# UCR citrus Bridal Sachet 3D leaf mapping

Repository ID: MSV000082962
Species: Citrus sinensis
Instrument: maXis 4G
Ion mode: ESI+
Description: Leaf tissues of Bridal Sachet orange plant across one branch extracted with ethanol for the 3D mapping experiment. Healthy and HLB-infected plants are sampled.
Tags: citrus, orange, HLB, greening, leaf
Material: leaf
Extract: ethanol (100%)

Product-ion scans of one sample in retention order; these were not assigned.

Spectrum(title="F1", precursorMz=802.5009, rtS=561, data=[
    (802.5021, 100),
    (480.7518, 5),
    (89.0590, 5),
    (375.1963, 5),
    (523.2632, 4),
    (800.5532, 4),
    (147.0766, 4),
    (245.1447, 4),
    (261.2052, 4),
    (798.5461, 4),
    (272.1489, 4),
    (799.4449, 3),
    (411.3073, 3),
    (113.1283, 3),
    (343.9322, 3),
    (799.3451, 3),
    (484.9752, 3),
    (799.5554, 3)
])

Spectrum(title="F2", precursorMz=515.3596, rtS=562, data=[
    (515.3618, 100),
    (403.2349, 58),
    (133.0853, 53),
    (277.2167, 45),
    (177.1139, 20),
    (303.2331, 20),
    (404.2370, 20),
    (513.2634, 18),
    (232.1190, 16),
    (233.1925, 16),
    (363.1751, 15),
    (318.9827, 15),
    (321.2503, 13),
    (89.0476, 13),
    (169.0812, 13),
    (502.8950, 12),
    (512.2373, 12),
    (221.1403, 12)
])

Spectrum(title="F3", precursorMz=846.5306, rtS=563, data=[
    (846.5262, 100),
    (843.5746, 24),
    (842.5779, 23),
    (807.9978, 12),
    (331.2214, 11),
    (841.5874, 8),
    (281.1876, 7),
    (550.5309, 6),
    (337.0022, 6),
    (545.8230, 6),
    (640.1018, 6),
    (462.2743, 6),
    (262.1053, 6),
    (473.9725, 6),
    (277.2159, 5),
    (752.0314, 5),
    (825.5884, 5),
    (121.0560, 5)
])

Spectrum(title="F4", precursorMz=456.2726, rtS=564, data=[
    (456.2730, 100),
    (121.0618, 29),
    (177.1155, 24),
    (453.7560, 17),
    (453.2764, 15),
    (454.3073, 15),
    (89.0438, 14),
    (384.2810, 14),
    (331.1621, 13),
    (348.2248, 13),
    (207.0524, 13),
    (113.1270, 11),
    (331.1908, 11),
    (165.0866, 11),
    (199.1230, 11),
    (290.9095, 11),
    (309.1781, 11),
    (445.7830, 11)
])

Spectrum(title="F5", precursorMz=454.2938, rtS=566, data=[
    (451.2949, 100),
    (452.2996, 77),
    (446.2663, 62),
    (409.2374, 61),
    (443.3074, 59),
    (297.1110, 55),
    (389.7156, 55),
    (270.1609, 53),
    (445.2686, 53),
    (195.1160, 48),
    (133.0818, 39),
    (221.1387, 39),
    (232.1236, 39),
    (452.3443, 39),
    (251.0780, 38),
    (321.2513, 38),
    (127.0325, 36),
    (113.0202, 35)
])

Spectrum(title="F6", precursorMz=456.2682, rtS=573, data=[
    (456.2738, 100),
    (221.1363, 20),
    (454.2565, 18),
    (407.2144, 17),
    (247.1521, 14),
    (225.0619, 13),
    (304.1970, 13),
    (453.7554, 13),
    (113.1323, 13),
    (166.0704, 12),
    (166.0904, 12),
    (133.0832, 12),
    (185.0754, 12),
    (424.6922, 12),
    (445.2992, 12),
    (370.2362, 11),
    (186.1160, 11),
    (188.1013, 10)
])

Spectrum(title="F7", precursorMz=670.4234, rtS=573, data=[
    (670.4227, 100),
    (667.4742, 5),
    (435.2199, 4),
    (262.1110, 4),
    (215.0874, 4),
    (419.2108, 3),
    (597.3240, 3),
    (127.0344, 3),
    (199.0918, 3),
    (243.1184, 3),
    (666.4926, 2),
    (315.1764, 2),
    (667.2905, 2),
    (200.1094, 2),
    (557.3119, 2),
    (157.0828, 2),
    (630.3178, 2),
    (279.1645, 2)
])

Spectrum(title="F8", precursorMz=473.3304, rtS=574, data=[
    (359.2062, 100),
    (471.3332, 75),
    (277.2168, 66),
    (133.0779, 47),
    (89.0546, 25),
    (232.1355, 25),
    (464.8145, 23),
    (122.0644, 22),
    (121.0633, 21),
    (408.7368, 19),
    (302.8504, 17),
    (87.0357, 15),
    (428.9133, 15),
    (370.8089, 13),
    (163.1095, 13),
    (165.0946, 13),
    (386.9142, 13),
    (210.1170, 12)
])

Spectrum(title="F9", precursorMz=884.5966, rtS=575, data=[
    (884.5958, 100),
    (233.1870, 24),
    (89.0540, 18),
    (868.5906, 16),
    (867.5801, 12),
    (121.0578, 11),
    (355.9344, 9),
    (259.1957, 9),
    (133.0938, 9),
    (144.9283, 9),
    (212.1365, 9),
    (427.1702, 9),
    (832.5179, 9),
    (277.2200, 8),
    (131.0665, 8),
    (682.4872, 8),
    (763.2697, 7),
    (843.9778, 7)
])

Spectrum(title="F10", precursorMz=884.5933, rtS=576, data=[
    (884.5958, 100),
    (867.5690, 18),
    (233.1922, 17),
    (89.0535, 12),
    (177.1062, 7),
    (277.2171, 7),
    (121.0660, 6),
    (644.9282, 5),
    (133.0770, 5),
    (548.3641, 4),
    (868.5604, 4),
    (286.0737, 4),
    (757.4669, 4),
    (163.1091, 4),
    (191.1030, 4),
    (221.1696, 4),
    (226.9565, 4),
    (264.0002, 4)
])

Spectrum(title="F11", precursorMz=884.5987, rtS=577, data=[
    (884.5927, 100),
    (165.0916, 13),
    (233.1884, 12),
    (121.0631, 6),
    (869.5794, 6),
    (147.0856, 5),
    (234.2013, 5),
    (177.1120, 5),
    (89.0555, 4),
    (226.9517, 4),
    (661.7396, 4),
    (480.8824, 4),
    (868.5745, 3),
    (149.1044, 3),
    (138.0600, 3),
    (366.2648, 3),
    (554.3163, 3),
    (133.0821, 3)
])

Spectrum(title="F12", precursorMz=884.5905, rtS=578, data=[
    (884.5967, 100),
    (89.0550, 37),
    (147.0767, 30),
    (233.1828, 24),
    (867.5837, 18),
    (133.0811, 18),
    (121.0637, 17),
    (277.2110, 16),
    (117.0852, 13),
    (551.3138, 11),
    (277.0727, 10),
    (827.7267, 10),
    (119.0457, 9),
    (150.0626, 9),
    (265.1676, 9),
    (715.4486, 9),
    (155.0639, 9),
    (386.1820, 8)
])

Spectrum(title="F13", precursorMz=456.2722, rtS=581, data=[
    (456.2753, 100),
    (389.2116, 36),
    (121.0597, 15),
    (240.8859, 14),
    (445.2852, 13),
    (113.1119, 13),
    (261.1688, 12),
    (343.2184, 12),
    (416.2993, 11),
    (114.1367, 11),
    (177.1048, 10),
    (259.2059, 10),
    (279.0061, 10),
    (400.2181, 10),
    (394.0707, 10),
    (423.1912, 10),
    (454.2920, 10),
    (218.0272, 10)
])

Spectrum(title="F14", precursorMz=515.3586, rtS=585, data=[
    (515.3641, 100),
    (403.2294, 57),
    (277.2164, 48),
    (133.0850, 40),
    (165.0889, 29),
    (89.0577, 27),
    (239.1510, 27),
    (508.8350, 27),
    (404.2360, 23),
    (221.1380, 21),
    (233.1925, 18),
    (209.1138, 16),
    (132.0755, 16),
    (453.2780, 15),
    (177.1109, 15),
    (472.3402, 15),
    (464.2618, 14),
    (122.0665, 13)
])

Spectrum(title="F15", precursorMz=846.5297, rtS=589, data=[
    (846.5280, 100),
    (843.5461, 10),
    (479.2546, 8),
    (507.2732, 8),
    (807.9937, 7),
    (359.9134, 7),
    (133.0842, 7),
    (519.2756, 7),
    (776.8176, 7),
    (439.2608, 6),
    (440.0056, 6),
    (353.2235, 6),
    (279.2238, 6),
    (753.3886, 6),
    (393.8829, 5),
    (227.1228, 5),
    (563.9609, 5),
    (567.3623, 5)
])

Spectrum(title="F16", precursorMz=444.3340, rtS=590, data=[
    (427.3053, 100),
    (315.1843, 95),
    (444.3360, 54),
    (428.3061, 24),
    (89.0558, 23),
    (316.1813, 22),
    (121.0622, 21),
    (165.0896, 15),
    (277.2196, 12),
    (133.0820, 11),
    (209.1191, 10),
    (278.2172, 9),
    (177.1159, 8),
    (147.0774, 6),
    (235.1946, 6),
    (233.1909, 5),
    (175.1148, 4),
    (208.1461, 4)
])

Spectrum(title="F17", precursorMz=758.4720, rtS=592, data=[
    (758.4788, 100),
    (754.5293, 6),
    (755.5253, 5),
    (155.0684, 5),
    (278.2187, 5),
    (215.0959, 4),
    (507.2799, 4),
    (246.1073, 4),
    (89.0578, 4),
    (523.3175, 3),
    (463.2524, 3),
    (756.4593, 3),
    (751.8578, 3),
    (419.2394, 3),
    (738.5656, 3),
    (459.0538, 3),
    (755.4706, 3),
    (347.1653, 3)
])

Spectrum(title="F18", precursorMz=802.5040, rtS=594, data=[
    (802.5067, 100),
    (798.5604, 9),
    (523.2724, 7),
    (799.5400, 5),
    (215.1025, 4),
    (360.2026, 4),
    (551.2972, 4),
    (232.1026, 4),
    (449.8679, 4),
    (303.1571, 3),
    (199.1011, 3),
    (798.4322, 3),
    (799.5188, 3),
    (392.2065, 3),
    (567.2993, 3),
    (470.0538, 3),
    (277.1295, 3),
    (302.9846, 3)
])

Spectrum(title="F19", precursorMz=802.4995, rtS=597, data=[
    (802.4970, 100),
    (798.5382, 17),
    (567.2948, 6),
    (89.0550, 5),
    (218.0777, 5),
    (233.1934, 5),
    (595.3646, 4),
    (259.1204, 4),
    (133.0854, 4),
    (233.1051, 4),
    (257.0854, 4),
    (283.2595, 4),
    (524.2793, 4),
    (799.4448, 4),
    (147.0730, 3),
    (438.1263, 3),
    (127.0207, 3),
    (244.1350, 3)
])

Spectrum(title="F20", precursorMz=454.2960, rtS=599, data=[
    (451.2962, 100),
    (133.0847, 75),
    (210.1167, 50),
    (199.1254, 39),
    (89.0614, 36),
    (389.2191, 35),
    (233.1842, 33),
    (389.4342, 33),
    (445.3016, 33),
    (155.0985, 30),
    (177.1099, 29),
    (183.0933, 29),
    (244.1306, 29),
    (292.1598, 29),
    (387.7517, 29),
    (121.0377, 28),
    (452.3029, 28),
    (332.1802, 27)
])

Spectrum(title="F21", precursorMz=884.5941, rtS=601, data=[
    (884.5964, 100),
    (233.1892, 23),
    (133.0857, 19),
    (147.0781, 19),
    (867.5748, 15),
    (177.1192, 11),
    (802.6123, 8),
    (544.7640, 7),
    (868.5891, 7),
    (199.1012, 7),
    (103.0345, 6),
    (260.2152, 6),
    (425.7462, 6),
    (778.2101, 6),
    (167.1060, 6),
    (247.9752, 6),
    (191.1067, 6),
    (622.7746, 6)
])

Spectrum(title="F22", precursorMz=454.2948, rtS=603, data=[
    (451.2977, 100),
    (121.0643, 66),
    (89.0552, 64),
    (452.2909, 54),
    (407.2015, 41),
    (165.0889, 39),
    (379.1519, 38),
    (233.1928, 35),
    (277.1990, 32),
    (239.1277, 31),
    (331.1741, 31),
    (133.0832, 29),
    (221.1136, 29),
    (177.0216, 27),
    (326.1955, 26),
    (375.1989, 25),
    (352.9967, 24),
    (389.2122, 24)
])

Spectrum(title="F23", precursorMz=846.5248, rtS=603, data=[
    (846.5251, 100),
    (842.5798, 28),
    (133.0827, 10),
    (843.5545, 9),
    (287.1481, 8),
    (331.1790, 7),
    (87.0407, 7),
    (212.9133, 7),
    (435.2262, 7),
    (773.4317, 7),
    (843.6003, 6),
    (844.6057, 6),
    (166.9571, 6),
    (199.0958, 5),
    (246.1000, 5),
    (213.1096, 5),
    (655.9886, 5),
    (807.9653, 5)
])

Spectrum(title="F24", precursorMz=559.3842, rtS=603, data=[
    (133.0820, 100),
    (559.3898, 74),
    (89.0538, 46),
    (177.1093, 33),
    (178.1189, 30),
    (447.2631, 26),
    (121.0652, 24),
    (321.2382, 24),
    (233.1872, 23),
    (147.0752, 20),
    (278.2265, 20),
    (161.0930, 17),
    (277.2094, 17),
    (277.2336, 17),
    (397.2467, 17),
    (188.1029, 16),
    (135.0668, 15),
    (556.3438, 15)
])

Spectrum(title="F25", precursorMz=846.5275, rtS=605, data=[
    (846.5258, 100),
    (842.5827, 19),
    (808.0007, 17),
    (843.5809, 16),
    (825.5369, 9),
    (169.9588, 9),
    (435.2281, 8),
    (843.4039, 8),
    (171.0630, 8),
    (331.1778, 8),
    (685.3956, 8),
    (87.0426, 7),
    (226.9469, 7),
    (229.1450, 7),
    (117.0439, 7),
    (588.7554, 7),
    (611.3256, 7),
    (815.9394, 7)
])

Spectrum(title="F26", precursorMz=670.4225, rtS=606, data=[
    (670.4230, 100),
    (667.4615, 4),
    (271.1530, 3),
    (232.0887, 3),
    (215.0950, 3),
    (133.0846, 3),
    (668.4250, 3),
    (419.2367, 2),
    (666.4689, 2),
    (185.0745, 2),
    (199.0904, 2),
    (229.0970, 2),
    (302.7771, 2),
    (650.4595, 2),
    (331.1585, 2),
    (116.9881, 2),
    (603.4108, 2)
])

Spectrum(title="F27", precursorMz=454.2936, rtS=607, data=[
    (451.2941, 100),
    (445.2687, 87),
    (277.2176, 60),
    (452.3013, 48),
    (121.0585, 37),
    (144.0655, 30),
    (407.2153, 30),
    (409.1679, 30),
    (166.0896, 28),
    (239.1681, 27),
    (338.8724, 27),
    (168.1066, 26),
    (177.1183, 26),
    (233.1919, 26),
    (318.9217, 26),
    (451.2583, 26),
    (147.0822, 25),
    (316.8647, 25)
])

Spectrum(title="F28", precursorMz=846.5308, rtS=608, data=[
    (846.5311, 100),
    (842.5785, 17),
    (843.5680, 15),
    (639.3516, 10),
    (808.0049, 10),
    (233.1892, 7),
    (297.2133, 7),
    (843.5039, 7),
    (841.5775, 6),
    (733.6244, 6),
    (135.0725, 6),
    (271.1393, 6),
    (670.1962, 6),
    (89.0556, 5),
    (278.2187, 5),
    (248.9733, 5),
    (315.1797, 5),
    (773.4254, 5)
])

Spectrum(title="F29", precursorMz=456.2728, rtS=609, data=[
    (456.2679, 100),
    (133.0831, 32),
    (177.1121, 27),
    (165.0891, 23),
    (248.1301, 21),
    (89.0573, 15),
    (254.1403, 15),
    (304.1957, 15),
    (255.1458, 14),
    (305.2124, 14),
    (213.9853, 13),
    (338.8904, 13),
    (439.2307, 13),
    (389.6989, 13),
    (266.9528, 11),
    (302.9908, 10),
    (81.0128, 10),
    (304.7366, 10)
])

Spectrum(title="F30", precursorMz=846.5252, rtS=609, data=[
    (846.5256, 100),
    (842.5390, 18),
    (199.0872, 10),
    (843.5566, 7),
    (825.5619, 7),
    (155.0667, 7),
    (419.2321, 7),
    (807.9932, 6),
    (257.1371, 6),
    (529.2888, 6),
    (278.2258, 5),
    (347.1711, 5),
    (296.9614, 5),
    (480.2472, 5),
    (581.3459, 5),
    (716.4573, 5),
    (784.2762, 5),
    (261.8465, 5)
])

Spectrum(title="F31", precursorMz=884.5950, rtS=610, data=[
    (884.5941, 100),
    (89.0556, 13),
    (277.2153, 13),
    (133.0721, 13),
    (233.1908, 11),
    (868.5737, 8),
    (231.0212, 7),
    (280.9098, 7),
    (867.5758, 7),
    (167.1015, 7),
    (140.1125, 6),
    (132.9786, 6),
    (149.0927, 6),
    (465.2778, 6),
    (818.7981, 6),
    (229.1555, 6),
    (867.2579, 5),
    (235.1893, 5)
])

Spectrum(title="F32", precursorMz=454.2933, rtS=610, data=[
    (451.2982, 100),
    (452.2981, 62),
    (265.1672, 42),
    (293.1972, 36),
    (243.1539, 33),
    (121.0630, 31),
    (389.2577, 30),
    (452.3324, 28),
    (89.0506, 28),
    (166.0870, 24),
    (296.9062, 23),
    (271.1831, 22),
    (315.1574, 22),
    (115.0717, 20),
    (144.0739, 20),
    (365.0166, 20),
    (375.1918, 20),
    (321.2561, 19)
])

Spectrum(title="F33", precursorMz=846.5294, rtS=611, data=[
    (846.5322, 100),
    (842.5649, 15),
    (843.5715, 8),
    (271.1514, 7),
    (611.3147, 6),
    (199.0990, 6),
    (260.1214, 6),
    (844.5574, 6),
    (178.1159, 6),
    (234.9658, 6),
    (215.9695, 5),
    (375.2104, 5),
    (775.4326, 5),
    (829.6093, 5),
    (235.9685, 5),
    (216.1012, 4),
    (262.1060, 4),
    (331.1512, 4)
])

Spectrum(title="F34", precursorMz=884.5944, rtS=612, data=[
    (884.5984, 100),
    (277.2214, 16),
    (87.0416, 14),
    (233.1984, 10),
    (133.0822, 9),
    (375.2156, 7),
    (867.5587, 7),
    (105.0283, 5),
    (757.4702, 5),
    (729.4028, 5),
    (745.6873, 5),
    (786.3967, 5),
    (95.0850, 4),
    (322.2490, 4),
    (697.3973, 4),
    (149.1028, 4),
    (352.0892, 4),
    (89.0550, 4)
])

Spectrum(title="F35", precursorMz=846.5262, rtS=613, data=[
    (846.5272, 100),
    (842.5752, 28),
    (233.1885, 9),
    (743.4271, 8),
    (435.2155, 8),
    (799.9771, 7),
    (232.0932, 7),
    (613.1884, 7),
    (596.3461, 7),
    (843.6067, 7),
    (736.1216, 7),
    (808.0424, 7),
    (133.0888, 6),
    (807.9914, 6),
    (750.8891, 6),
    (351.2129, 6),
    (89.0567, 6),
    (275.1992, 6)
])

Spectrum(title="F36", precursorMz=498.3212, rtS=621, data=[
    (495.3187, 100),
    (133.0807, 35),
    (277.2198, 32),
    (496.3338, 30),
    (166.0824, 25),
    (430.7677, 22),
    (486.8294, 22),
    (121.0580, 21),
    (233.1925, 20),
    (226.9478, 18),
    (87.0423, 18),
    (431.2696, 17),
    (142.0887, 15),
    (326.2113, 15),
    (342.1920, 15),
    (495.2647, 15),
    (188.1051, 14),
    (165.0903, 13)
])

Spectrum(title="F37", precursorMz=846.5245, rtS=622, data=[
    (846.5272, 100),
    (842.5756, 11),
    (843.5929, 8),
    (419.2172, 6),
    (306.1360, 5),
    (809.0074, 5),
    (210.1198, 5),
    (315.1813, 5),
    (639.3395, 5),
    (507.2748, 5),
    (479.2594, 4),
    (509.2786, 4),
    (624.8093, 4),
    (133.0854, 4),
    (277.2145, 4),
    (733.3486, 4),
    (213.1017, 4),
    (611.0314, 4)
])

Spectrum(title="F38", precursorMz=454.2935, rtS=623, data=[
    (451.2979, 100),
    (389.2238, 54),
    (177.1081, 49),
    (445.2867, 43),
    (133.0818, 36),
    (282.1829, 34),
    (232.1261, 29),
    (452.3008, 29),
    (210.1165, 26),
    (209.1111, 25),
    (340.8807, 24),
    (423.2688, 23),
    (105.0590, 21),
    (277.2283, 21),
    (408.1264, 21),
    (315.1818, 21),
    (386.7459, 21),
    (441.3266, 20)
])

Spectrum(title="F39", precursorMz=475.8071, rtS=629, data=[
    (133.0799, 100),
    (464.8179, 94),
    (177.1122, 89),
    (232.1316, 84),
    (473.3234, 54),
    (411.2379, 47),
    (459.2851, 47),
    (400.2528, 46),
    (408.7510, 46),
    (473.8300, 46),
    (363.1791, 44),
    (451.2305, 44),
    (150.0677, 42),
    (409.2395, 41),
    (411.2562, 41),
    (251.0599, 36),
    (254.1488, 35),
    (417.7488, 35)
])

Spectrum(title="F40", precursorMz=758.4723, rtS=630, data=[
    (758.4758, 100),
    (754.5182, 9),
    (243.1168, 6),
    (246.1097, 5),
    (419.2284, 4),
    (347.1601, 3),
    (315.1766, 3),
    (133.0810, 3),
    (391.1915, 3),
    (331.1740, 3),
    (755.5272, 2),
    (248.0618, 2),
    (259.1210, 2),
    (625.0703, 2),
    (199.0950, 2),
    (479.3069, 2),
    (303.1390, 2),
    (287.1450, 2)
])

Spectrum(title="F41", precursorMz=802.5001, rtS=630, data=[
    (802.5024, 100),
    (798.5488, 13),
    (229.1019, 8),
    (277.2165, 4),
    (199.0920, 4),
    (523.2634, 4),
    (278.2209, 4),
    (567.2975, 4),
    (133.0828, 3),
    (303.1394, 3),
    (376.2018, 3),
    (730.4055, 3),
    (551.3059, 3),
    (261.1049, 3),
    (799.2001, 3),
    (463.2472, 3),
    (551.2560, 3),
    (729.4043, 3)
])

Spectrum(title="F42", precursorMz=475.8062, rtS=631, data=[
    (467.2946, 100),
    (133.0837, 93),
    (464.8196, 82),
    (89.0549, 78),
    (177.1108, 61),
    (210.1202, 55),
    (459.2788, 47),
    (411.2351, 47),
    (121.0611, 46),
    (467.7982, 43),
    (144.0756, 41),
    (408.7493, 41),
    (411.7321, 38),
    (465.8313, 36),
    (232.1264, 31),
    (309.1906, 31),
    (451.2351, 30),
    (195.0910, 29)
])

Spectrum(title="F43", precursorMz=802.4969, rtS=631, data=[
    (802.5013, 100),
    (798.5350, 18),
    (303.1303, 5),
    (234.1892, 4),
    (287.1576, 4),
    (713.4320, 4),
    (183.0925, 4),
    (479.2602, 4),
    (551.2994, 4),
    (218.0706, 4),
    (463.2507, 4),
    (669.4188, 4),
    (199.0947, 3),
    (375.1908, 3),
    (134.0854, 3),
    (800.4243, 3),
    (343.1917, 3),
    (375.2279, 3)
])

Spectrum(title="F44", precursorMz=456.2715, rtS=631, data=[
    (456.2727, 100),
    (389.2166, 29),
    (209.1172, 19),
    (133.0827, 16),
    (233.2117, 15),
    (326.2086, 11),
    (121.0643, 11),
    (453.2275, 11),
    (166.0855, 11),
    (327.2133, 11),
    (445.7893, 10),
    (171.0961, 10),
    (304.1862, 10),
    (318.9998, 9),
    (435.3184, 9),
    (446.2885, 9),
    (454.3046, 9),
    (89.0557, 9)
])

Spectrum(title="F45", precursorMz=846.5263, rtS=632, data=[
    (846.5337, 100),
    (842.5796, 16),
    (843.5644, 8),
    (825.5820, 7),
    (808.0298, 6),
    (185.0849, 5),
    (347.1678, 5),
    (507.2831, 5),
    (391.1827, 5),
    (523.2664, 5),
    (611.3315, 5),
    (133.0834, 5),
    (87.0375, 5),
    (89.0557, 5),
    (773.4218, 5),
    (147.0553, 4),
    (451.2966, 4),
    (713.2664, 4)
])

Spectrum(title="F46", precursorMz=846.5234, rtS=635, data=[
    (846.5298, 100),
    (842.5734, 16),
    (807.9978, 8),
    (843.5574, 6),
    (218.0734, 4),
    (234.1949, 4),
    (678.1496, 4),
    (309.8925, 4),
    (842.4074, 4),
    (200.0951, 3),
    (752.2615, 3),
    (199.9973, 3),
    (709.1142, 3),
    (827.5501, 3),
    (391.1660, 3),
    (825.5515, 3),
    (172.0642, 3),
    (261.2019, 3)
])

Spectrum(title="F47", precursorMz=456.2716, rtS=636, data=[
    (456.2716, 100),
    (445.2859, 22),
    (326.2115, 20),
    (177.1115, 16),
    (389.2146, 16),
    (389.7320, 13),
    (221.1496, 12),
    (199.1190, 11),
    (206.8999, 11),
    (254.1438, 10),
    (201.0961, 10),
    (231.1902, 10),
    (166.0853, 10),
    (287.1591, 9),
    (133.0845, 9),
    (318.8956, 8),
    (390.2183, 8),
    (89.0563, 8)
])

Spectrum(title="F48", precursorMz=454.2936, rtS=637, data=[
    (451.2858, 100),
    (177.1114, 90),
    (176.1167, 64),
    (452.2955, 61),
    (188.0993, 59),
    (165.0964, 56),
    (304.2039, 51),
    (337.1931, 51),
    (388.2485, 51),
    (265.1644, 48),
    (210.1210, 46),
    (389.2115, 43),
    (131.0512, 39),
    (233.1863, 38),
    (407.3453, 38),
    (175.1010, 36),
    (277.0740, 36),
    (134.0906, 34)
])

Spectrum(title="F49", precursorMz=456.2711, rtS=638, data=[
    (456.2669, 100),
    (445.2774, 23),
    (436.2180, 19),
    (166.0882, 13),
    (194.1075, 13),
    (304.7001, 13),
    (453.2242, 12),
    (210.1195, 11),
    (184.8800, 11),
    (188.1022, 11),
    (282.1859, 11),
    (389.7226, 11),
    (407.1864, 11),
    (454.2474, 11),
    (304.1971, 10),
    (144.0722, 9),
    (177.0994, 9),
    (212.9491, 9)
])

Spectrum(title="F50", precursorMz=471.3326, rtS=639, data=[
    (359.2075, 100),
    (471.3375, 53),
    (133.0812, 53),
    (121.0616, 39),
    (89.0564, 38),
    (177.1055, 28),
    (233.1860, 26),
    (271.1516, 23),
    (277.2206, 21),
    (303.2285, 19),
    (175.1154, 15),
    (274.8429, 15),
    (465.8101, 15),
    (146.0920, 14),
    (459.2915, 14),
    (295.0866, 13),
    (208.1302, 12),
    (247.2050, 12)
])

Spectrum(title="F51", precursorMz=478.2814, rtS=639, data=[
    (478.2833, 100),
    (476.3090, 43),
    (411.2373, 39),
    (304.1967, 24),
    (177.1102, 21),
    (467.7935, 21),
    (112.9991, 19),
    (89.0553, 18),
    (451.2545, 18),
    (412.7084, 17),
    (196.0965, 16),
    (228.1330, 16),
    (232.1288, 16),
    (343.8330, 16),
    (412.0363, 16),
    (188.0601, 15),
    (344.9333, 15),
    (435.3523, 15)
])

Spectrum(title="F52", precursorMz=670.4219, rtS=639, data=[
    (670.4235, 100),
    (666.4629, 3),
    (331.1794, 2),
    (171.0632, 2),
    (649.4549, 2),
    (667.4744, 2),
    (215.0898, 2),
    (246.1093, 2),
    (597.3239, 2),
    (155.0608, 2),
    (435.2246, 2),
    (232.0928, 2),
    (262.0999, 1),
    (89.0541, 1),
    (273.1313, 1),
    (391.1916, 1)
])

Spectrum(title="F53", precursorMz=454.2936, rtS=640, data=[
    (451.2871, 100),
    (452.3089, 53),
    (389.2164, 34),
    (445.2721, 28),
    (121.0604, 26),
    (158.0914, 26),
    (232.1325, 23),
    (133.0650, 22),
    (193.1217, 22),
    (389.7087, 21),
    (390.2116, 21),
    (452.2809, 20),
    (118.9646, 19),
    (227.1279, 19),
    (113.1255, 18),
    (177.1177, 18),
    (199.0909, 18),
    (328.7338, 18)
])

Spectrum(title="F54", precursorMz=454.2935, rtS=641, data=[
    (451.2912, 100),
    (445.2825, 98),
    (452.2990, 74),
    (113.1273, 69),
    (177.1057, 59),
    (451.2447, 50),
    (121.0618, 44),
    (233.1967, 42),
    (188.1048, 39),
    (175.1044, 38),
    (452.3423, 38),
    (203.1148, 34),
    (112.0739, 33),
    (89.0542, 32),
    (149.0861, 32),
    (288.9140, 31),
    (329.1471, 30),
    (446.2756, 30)
])

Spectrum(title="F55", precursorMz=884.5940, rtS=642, data=[
    (884.5964, 100),
    (133.0850, 16),
    (277.2196, 12),
    (867.5706, 11),
    (89.0559, 8),
    (868.5691, 7),
    (869.5779, 5),
    (233.1916, 5),
    (177.1102, 5),
    (171.0494, 3),
    (765.7150, 3),
    (517.3326, 3),
    (839.5500, 3),
    (278.2245, 3),
    (165.0905, 2),
    (184.8907, 2),
    (307.0335, 2),
    (801.4832, 2)
])

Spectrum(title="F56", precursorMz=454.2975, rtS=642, data=[
    (445.7819, 100),
    (389.2126, 69),
    (121.0603, 65),
    (454.2931, 65),
    (232.1312, 63),
    (451.2933, 56),
    (131.0754, 54),
    (233.1839, 51),
    (80.0518, 46),
    (188.0990, 42),
    (133.0895, 41),
    (431.2542, 41),
    (166.0917, 40),
    (234.2013, 38),
    (445.2795, 38),
    (451.3204, 38),
    (152.9999, 37),
    (191.1066, 36)
])

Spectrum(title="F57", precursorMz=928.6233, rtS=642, data=[
    (928.6174, 100),
    (89.0549, 30),
    (278.2156, 18),
    (321.2418, 16),
    (657.7692, 14),
    (685.3033, 14),
    (233.1786, 13),
    (258.0362, 13),
    (911.5765, 13),
    (303.0092, 12),
    (133.0795, 12),
    (210.1592, 12),
    (477.7621, 12),
    (233.0723, 12),
    (165.0840, 11),
    (107.0846, 10),
    (189.9161, 10),
    (628.2938, 10)
])

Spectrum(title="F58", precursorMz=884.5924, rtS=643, data=[
    (884.5927, 100),
    (277.2169, 9),
    (867.5696, 8),
    (233.1845, 8),
    (133.0833, 6),
    (259.1949, 5),
    (89.0549, 5),
    (713.4449, 5),
    (177.1105, 4),
    (639.3481, 4),
    (278.2228, 4),
    (147.0802, 3),
    (148.0781, 3),
    (234.1931, 3),
    (287.1393, 3),
    (87.0368, 3),
    (309.1958, 3),
    (535.0172, 3)
])

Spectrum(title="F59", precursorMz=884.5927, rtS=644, data=[
    (884.5977, 100),
    (233.1922, 20),
    (89.0550, 13),
    (133.0851, 10),
    (868.5779, 10),
    (713.4480, 9),
    (87.0416, 7),
    (277.2072, 7),
    (867.5770, 6),
    (195.9686, 6),
    (194.1261, 6),
    (165.0894, 6),
    (178.8783, 6),
    (209.1144, 6),
    (218.0827, 5),
    (419.2447, 5),
    (233.0652, 5),
    (463.2486, 5)
])

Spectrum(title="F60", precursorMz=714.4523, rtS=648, data=[
    (714.4506, 100),
    (710.4971, 6),
    (711.4888, 4),
    (463.2531, 3),
    (199.0945, 3),
    (507.2869, 2),
    (89.0547, 2),
    (243.1210, 2),
    (479.2349, 2),
    (287.1442, 2),
    (331.1677, 2),
    (581.3606, 2),
    (712.4467, 2),
    (611.3377, 2),
    (127.0515, 2),
    (156.0788, 2),
    (695.4691, 2)
])

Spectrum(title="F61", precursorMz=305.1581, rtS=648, data=[
    (305.1567, 100),
    (280.9246, 12),
    (303.1310, 12),
    (260.8959, 11),
    (91.0542, 10),
    (206.8018, 7),
    (229.9086, 6)
])

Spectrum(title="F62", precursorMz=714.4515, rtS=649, data=[
    (714.4510, 100),
    (711.4890, 5),
    (710.4967, 3),
    (331.1732, 2),
    (375.2066, 2),
    (121.0642, 2),
    (601.3376, 2),
    (712.4304, 2),
    (227.1247, 2),
    (216.0811, 2),
    (277.2134, 2),
    (276.1079, 2),
    (359.2047, 2),
    (184.1028, 2),
    (287.1443, 2),
    (338.2473, 2),
    (642.3577, 2),
    (85.0970, 2)
])

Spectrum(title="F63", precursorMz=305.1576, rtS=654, data=[
    (305.1534, 100),
    (204.9200, 12),
    (82.9391, 10),
    (303.3154, 9),
    (303.1035, 8),
    (158.9639, 8),
    (247.9197, 7),
    (261.9729, 5)
])

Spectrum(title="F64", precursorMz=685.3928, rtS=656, data=[
    (685.3976, 100),
    (683.4060, 18),
    (682.4946, 14),
    (231.0967, 13),
    (244.1647, 12),
    (304.2207, 11),
    (90.0563, 10),
    (353.2880, 10),
    (670.8511, 10),
    (676.4202, 10),
    (438.2339, 10),
    (683.3346, 10),
    (287.6840, 9),
    (188.9653, 8),
    (132.0705, 8),
    (255.1749, 8),
    (354.3007, 8),
    (215.1456, 7)
])

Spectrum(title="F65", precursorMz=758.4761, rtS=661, data=[
    (758.4775, 100),
    (754.5231, 5),
    (755.5279, 5),
    (737.4927, 4),
    (89.0559, 4),
    (234.2002, 3),
    (243.1229, 3),
    (176.0813, 2),
    (276.1167, 2),
    (183.0961, 2),
    (523.2776, 2),
    (375.2028, 2),
    (456.2773, 2),
    (606.4216, 2),
    (435.2210, 2),
    (507.2827, 2),
    (199.0936, 2),
    (580.6516, 2)
])

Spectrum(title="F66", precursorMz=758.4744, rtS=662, data=[
    (758.4735, 100),
    (754.5228, 8),
    (419.2329, 5),
    (755.5234, 5),
    (199.0928, 5),
    (507.2910, 3),
    (257.1292, 3),
    (133.0782, 3),
    (738.5110, 3),
    (287.1499, 2),
    (332.1719, 2),
    (256.8997, 2),
    (331.1746, 2),
    (201.0814, 2),
    (246.1105, 2),
    (159.9680, 2),
    (121.0569, 2),
    (177.0640, 2)
])

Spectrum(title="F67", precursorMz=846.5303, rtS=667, data=[
    (846.5239, 100),
    (842.5676, 13),
    (773.4388, 9),
    (215.0916, 8),
    (271.1521, 6),
    (843.5797, 6),
    (826.5425, 6),
    (807.9938, 6),
    (243.1187, 5),
    (567.2988, 5),
    (595.3403, 4),
    (493.2347, 4),
    (347.1631, 4),
    (253.1092, 4),
    (276.1274, 4),
    (489.1562, 4),
    (736.4911, 3),
    (810.0194, 3)
])

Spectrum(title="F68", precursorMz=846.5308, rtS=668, data=[
    (846.5284, 100),
    (842.5679, 16),
    (843.5640, 8),
    (713.4496, 6),
    (133.0834, 5),
    (773.4246, 5),
    (844.4981, 5),
    (435.2224, 5),
    (157.0789, 5),
    (844.5768, 5),
    (260.1197, 5),
    (611.3442, 4),
    (184.8926, 4),
    (485.9270, 4),
    (676.0464, 4),
    (245.9449, 4),
    (199.0950, 4),
    (523.9551, 4)
])

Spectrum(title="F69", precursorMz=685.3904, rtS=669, data=[
    (685.3985, 100),
    (683.4083, 34),
    (378.9919, 13),
    (140.0773, 12),
    (284.8088, 10),
    (87.0378, 10),
    (353.2870, 9),
    (564.8889, 9),
    (121.0609, 9),
    (237.9786, 7),
    (682.4728, 7),
    (620.0411, 7),
    (168.9834, 6),
    (212.9991, 6),
    (558.2888, 6),
    (665.4788, 6),
    (683.3396, 6),
    (512.0446, 6)
])

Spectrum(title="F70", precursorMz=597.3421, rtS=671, data=[
    (597.3470, 100),
    (595.3511, 68),
    (177.1095, 13),
    (425.1953, 12),
    (458.3575, 12),
    (254.2918, 11),
    (518.8121, 11),
    (184.8891, 10),
    (195.9635, 10),
    (595.2339, 9),
    (595.4222, 9),
    (252.8483, 8),
    (432.2822, 8),
    (485.2736, 8),
    (537.2585, 8),
    (311.3089, 8),
    (155.0658, 7),
    (169.1441, 7)
])

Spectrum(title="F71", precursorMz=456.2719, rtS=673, data=[
    (456.2703, 100),
    (389.2187, 16),
    (165.0899, 14),
    (454.3022, 14),
    (177.1080, 12),
    (113.1337, 12),
    (332.1795, 12),
    (133.0851, 11),
    (221.9250, 10),
    (169.0740, 10),
    (404.3539, 10),
    (191.1105, 9),
    (407.2256, 9),
    (445.2762, 9),
    (135.0031, 8),
    (259.2065, 8),
    (436.2442, 8),
    (453.2081, 8)
])

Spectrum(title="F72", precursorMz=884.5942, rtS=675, data=[
    (884.5870, 100),
    (277.2122, 22),
    (867.5697, 17),
    (133.0830, 14),
    (121.0610, 9),
    (234.1949, 8),
    (714.4490, 6),
    (177.1116, 5),
    (786.3915, 5),
    (233.1898, 5),
    (175.0970, 4),
    (91.0585, 3),
    (223.9550, 3),
    (246.1091, 3),
    (869.5904, 3),
    (147.0828, 3),
    (185.0947, 3),
    (200.9547, 3)
])

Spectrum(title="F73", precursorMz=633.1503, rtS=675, data=[
    (633.1495, 100),
    (373.1026, 19),
    (357.0695, 13),
    (301.0636, 12),
    (356.0699, 12),
    (225.0577, 11),
    (167.0563, 9),
    (359.0435, 8),
    (287.0074, 7),
    (372.0948, 6),
    (448.1145, 6),
    (371.0830, 6),
    (223.0605, 5),
    (207.0326, 5),
    (298.0885, 5),
    (300.0704, 5),
    (374.0989, 5),
    (224.0622, 4)
])

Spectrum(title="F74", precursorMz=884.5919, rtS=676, data=[
    (884.5914, 100),
    (89.0547, 20),
    (147.0795, 15),
    (277.2157, 13),
    (133.0859, 13),
    (233.1832, 11),
    (867.5663, 11),
    (166.0895, 7),
    (221.1397, 7),
    (87.0371, 6),
    (165.0867, 6),
    (177.1148, 6),
    (713.4369, 5),
    (145.0603, 5),
    (353.2157, 5),
    (435.1861, 5),
    (369.0110, 5),
    (868.5756, 4)
])
